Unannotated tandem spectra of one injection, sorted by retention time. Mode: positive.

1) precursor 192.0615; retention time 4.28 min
mz|int
128.019|100
146.030|23
59.050|19
129.022|16
100.025|15
130.017|12
110.009|12
105.004|8
86.994|8
82.015|6
151.035|6
118.035|5
147.033|5
148.029|3
149.025|3
68.984|2

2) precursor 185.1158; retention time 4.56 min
mz|int
84.960|100
143.997|22
102.971|20
125.987|9
107.087|8
167.106|8
113.965|8
120.981|7
121.101|6
149.096|6
98.986|6
81.071|5
131.976|4
121.968|4
109.066|4
185.118|3
123.118|3
162.009|3

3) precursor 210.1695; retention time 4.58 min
mz|int
84.960|100
143.997|26
102.971|16
125.986|14
88.953|8
120.981|4
85.965|4
145.001|3
162.007|3
59.050|3
56.966|3
86.957|3
147.990|2
87.045|2

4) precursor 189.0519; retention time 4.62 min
mz|int
164.983|100
166.981|67
149.023|53
122.963|22
153.093|15
124.961|12
59.050|8
187.097|8
135.082|7
171.104|3
111.081|3
62.930|3
88.023|3
93.071|3
97.066|3
88.954|3
146.974|2
147.958|2

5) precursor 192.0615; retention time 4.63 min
mz|int
128.019|100
146.030|22
59.050|19
100.025|16
129.022|16
110.010|13
130.019|9
105.004|7
86.994|7
151.035|6
82.014|6
118.035|4
147.031|4
166.982|3
68.984|3
148.029|2
149.024|2

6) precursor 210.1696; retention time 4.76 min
mz|int
84.960|100
143.997|25
102.971|17
125.986|14
88.953|9
120.983|5
59.050|4
85.964|4
145.001|3
147.990|3
86.956|3
162.007|3
87.045|3

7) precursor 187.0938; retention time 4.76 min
mz|int
164.983|100
84.960|32
122.962|17
153.091|15
187.097|14
171.104|7
143.999|7
102.972|6
107.087|6
88.023|6
147.958|3
135.082|3
93.071|2
121.967|2

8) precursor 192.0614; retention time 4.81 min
mz|int
128.019|100
146.030|24
59.050|19
129.020|17
100.025|15
110.009|12
130.018|10
105.004|8
86.994|8
151.035|7
82.014|6
118.035|5
68.984|3
147.031|3
148.027|3
166.982|2
87.045|2
149.024|2

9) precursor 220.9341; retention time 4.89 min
mz|int
87.046|100
90.978|40
157.975|10
111.970|9
84.961|7
139.965|6
93.885|5
112.022|5

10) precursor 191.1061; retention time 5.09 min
mz|int
128.019|100
121.065|82
191.106|34
146.030|20
100.025|14
110.009|14
129.020|11
122.068|9
59.050|8
86.993|7
105.004|7
151.035|6
82.014|5
118.035|5
163.111|4
166.981|3
149.023|3
149.060|3

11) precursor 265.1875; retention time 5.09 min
mz|int
263.183|100
192.110|37
121.065|27
122.068|26
127.131|26
126.128|25
191.107|13
136.047|10
135.044|9
193.113|8
164.115|4
123.071|3
265.189|3
84.081|2
128.135|2

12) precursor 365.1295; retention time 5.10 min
mz|int
260.164|100
232.170|32
342.112|16
261.168|15
344.112|7
135.046|5
260.138|5
233.173|4
161.096|4
365.128|4
260.126|3
343.121|2

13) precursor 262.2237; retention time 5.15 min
mz|int
191.107|100
121.065|98
126.128|86
135.046|31
192.110|15
122.070|11
163.114|8
127.132|7
84.082|4
70.066|3
72.082|2
149.062|2
92.115|2

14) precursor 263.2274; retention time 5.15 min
mz|int
121.065|100
191.107|90
126.128|85
135.044|30
122.070|14
192.113|12
163.114|10
127.132|4
136.049|3
92.116|3
84.082|3

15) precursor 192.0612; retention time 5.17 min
mz|int
128.019|100
146.030|22
59.050|17
129.022|15
100.025|13
110.010|12
130.019|11
105.004|7
86.994|6
151.035|6
118.037|4
82.015|4
121.067|3
147.031|3
68.984|3
148.029|2

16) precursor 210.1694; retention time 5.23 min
mz|int
84.960|100
143.997|24
102.971|18
125.986|12
88.953|10
120.981|6
85.964|4
59.050|4
86.956|4
147.992|3
162.007|3
145.000|3

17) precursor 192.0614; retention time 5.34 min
mz|int
128.019|100
146.030|24
129.022|17
59.050|16
100.025|15
110.010|12
130.018|10
105.004|8
151.035|7
86.994|6
82.014|6
118.035|5
147.033|4
166.982|3
68.983|3
148.029|2
149.023|2

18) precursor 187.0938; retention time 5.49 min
mz|int
164.983|100
84.960|32
122.962|24
187.097|17
153.091|16
88.022|9
121.968|8
171.103|6
102.972|6
107.087|6
143.999|5
109.066|4
62.930|3
135.081|3
167.108|3
83.087|3
93.071|2
123.966|2

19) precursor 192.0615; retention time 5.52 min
mz|int
128.019|100
146.030|22
59.050|17
129.022|15
100.025|15
110.010|15
130.018|11
86.994|8
105.004|7
151.036|7
118.035|5
82.015|5
147.033|3
68.984|3
101.027|2
148.029|2

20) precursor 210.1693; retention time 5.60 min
mz|int
84.960|100
143.997|24
102.971|17
125.986|13
88.953|11
120.982|5
85.964|4
162.007|4
59.050|4
147.989|3
86.956|3
145.000|3

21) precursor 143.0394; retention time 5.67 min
mz|int
121.966|100
79.019|22
88.024|16
62.930|13
103.957|7
59.061|5
70.014|3
120.024|3
56.966|2

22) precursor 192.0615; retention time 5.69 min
mz|int
128.019|100
146.030|22
59.050|18
129.022|16
130.018|13
100.025|13
110.010|13
86.994|8
105.004|7
151.035|7
118.035|5
82.014|5
147.033|4
68.984|3
166.984|3
148.029|2
101.025|2

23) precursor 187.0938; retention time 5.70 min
mz|int
164.983|100
84.960|31
122.962|19
153.091|13
187.094|12
143.999|7
102.972|6
107.087|6
88.023|6
121.968|6
171.104|6
135.082|5
62.930|3
159.071|3
146.974|3
109.066|3
83.087|2
163.990|2

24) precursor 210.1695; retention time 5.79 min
mz|int
84.960|100
143.997|26
102.971|19
125.986|14
88.953|9
120.981|5
85.965|4
147.990|4
86.956|4
59.050|3
162.007|3
145.001|3

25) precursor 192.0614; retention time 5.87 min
mz|int
128.019|100
146.030|19
59.050|17
100.025|15
129.022|15
110.010|12
130.018|11
151.035|7
86.994|7
105.005|6
118.035|5
82.015|5
147.031|3
148.027|3
68.984|3
166.984|2
101.027|2

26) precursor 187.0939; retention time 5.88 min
mz|int
164.983|100
84.960|35
122.962|25
153.091|15
187.094|14
121.966|9
88.023|7
171.103|7
107.087|6
135.082|6
93.071|5
143.999|5
102.972|5
81.071|4
109.066|3
147.958|3
125.097|2
123.966|2

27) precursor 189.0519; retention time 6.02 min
mz|int
164.983|100
166.981|71
149.023|51
122.961|23
124.960|17
153.091|15
123.966|9
59.050|9
187.096|8
171.103|5
109.102|3
62.930|3
135.081|3
147.958|3
159.071|3
93.071|2
88.953|2
146.973|2

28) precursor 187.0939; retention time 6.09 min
mz|int
164.983|100
84.960|32
122.962|20
187.094|14
153.091|14
121.968|9
88.023|7
107.087|7
102.972|6
135.082|6
62.930|5
123.966|5
159.072|5
171.104|4
143.998|4
149.097|4
147.958|3
93.071|3

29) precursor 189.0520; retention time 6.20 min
mz|int
164.983|100
166.982|68
149.023|51
122.962|20
153.091|16
124.960|15
59.050|7
171.102|6
187.096|4
123.966|3
88.954|3
109.103|3
121.968|3
62.930|3
125.098|2
135.083|2
115.077|2
150.028|2

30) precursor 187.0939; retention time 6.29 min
mz|int
164.983|100
84.960|30
122.962|22
153.093|15
187.094|14
88.022|9
121.968|8
107.087|6
143.999|6
171.104|6
123.966|6
102.972|6
135.082|5
167.108|4
93.071|3
125.097|2
159.071|2
146.973|2

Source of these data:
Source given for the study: Law enforcement seizures, Powder
Study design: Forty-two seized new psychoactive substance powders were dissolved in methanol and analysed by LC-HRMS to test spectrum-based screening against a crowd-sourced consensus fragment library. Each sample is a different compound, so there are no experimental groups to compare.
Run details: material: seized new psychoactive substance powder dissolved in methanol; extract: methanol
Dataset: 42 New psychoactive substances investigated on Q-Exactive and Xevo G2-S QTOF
